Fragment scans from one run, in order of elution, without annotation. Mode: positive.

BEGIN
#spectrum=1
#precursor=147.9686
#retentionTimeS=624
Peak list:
123.964/999
124.967/29
133.960/137
END

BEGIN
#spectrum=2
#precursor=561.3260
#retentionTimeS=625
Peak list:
188.087/55
299.304/27
330.971/33
412.289/31
457.276/38
513.377/30
515.322/42
519.255/49
520.271/60
521.251/60
535.658/38
558.367/59
558.416/29
558.989/29
559.316/46
559.380/525
559.518/250
561.327/999
END

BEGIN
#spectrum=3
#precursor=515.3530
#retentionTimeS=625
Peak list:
158.106/36
234.149/35
369.223/47
398.033/36
469.316/106
470.314/44
476.985/44
483.284/56
513.262/33
513.346/60
513.388/44
513.529/33
515.352/999
END

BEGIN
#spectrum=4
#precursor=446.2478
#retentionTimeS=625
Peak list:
165.055/165
183.053/147
307.292/112
341.194/159
400.232/270
401.233/241
417.258/147
443.333/147
443.961/118
444.300/123
444.337/547
444.413/141
446.247/999
END

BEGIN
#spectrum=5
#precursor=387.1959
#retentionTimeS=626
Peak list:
178.115/66
218.048/52
288.177/74
321.242/44
341.143/49
341.182/59
341.204/54
342.193/39
364.948/59
385.255/245
387.196/999
END

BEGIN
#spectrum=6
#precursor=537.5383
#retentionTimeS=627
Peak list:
101.072/64
153.002/59
219.043/66
274.278/71
281.298/339
282.278/999
283.285/167
299.248/69
299.305/184
353.932/86
384.799/88
421.225/66
479.339/106
489.812/81
509.831/66
535.471/69
535.813/71
537.543/692
END

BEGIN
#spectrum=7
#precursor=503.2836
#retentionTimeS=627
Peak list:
158.962/42
170.080/62
230.007/60
247.156/56
266.980/64
269.836/54
358.209/44
436.985/60
437.181/42
438.224/54
454.242/42
457.280/126
458.285/108
463.003/56
501.315/70
501.344/62
501.379/48
503.285/999
END

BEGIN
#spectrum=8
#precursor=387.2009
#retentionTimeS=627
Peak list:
207.016/34
289.158/45
341.192/280
379.898/43
385.275/47
387.197/999
END

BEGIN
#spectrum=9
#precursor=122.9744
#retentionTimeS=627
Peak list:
99.026/999
117.947/864
END

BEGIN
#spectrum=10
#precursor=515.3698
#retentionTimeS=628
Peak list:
170.964/674
304.987/674
323.029/724
345.261/599
387.251/649
399.787/400
427.263/475
447.306/524
467.351/624
495.821/475
509.148/999
513.339/749
513.381/425
END

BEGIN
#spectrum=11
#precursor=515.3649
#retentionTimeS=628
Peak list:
283.264/615
297.141/884
304.025/999
470.307/961
492.929/653
498.984/807
513.343/768
END

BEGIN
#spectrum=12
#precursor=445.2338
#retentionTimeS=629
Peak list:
143.073/62
144.933/30
176.132/39
219.135/34
289.289/35
308.176/28
332.073/35
376.210/44
399.238/97
428.359/46
443.292/79
443.339/233
445.240/999
END

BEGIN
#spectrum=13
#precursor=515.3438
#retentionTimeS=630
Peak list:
133.082/617
187.050/529
205.103/529
217.101/999
218.917/676
226.938/999
287.178/794
385.106/794
411.285/764
449.198/588
469.310/823
473.479/558
473.964/529
501.289/705
501.767/617
509.410/500
512.259/705
513.400/588
END

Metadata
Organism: Homo sapiens
Acquired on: maXis impact HD
Study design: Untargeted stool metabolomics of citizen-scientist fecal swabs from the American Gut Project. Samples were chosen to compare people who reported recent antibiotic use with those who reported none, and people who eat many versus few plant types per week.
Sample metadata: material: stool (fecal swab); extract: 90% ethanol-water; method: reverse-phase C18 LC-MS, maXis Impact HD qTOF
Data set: American Gut Phase 1 - Metabolomics
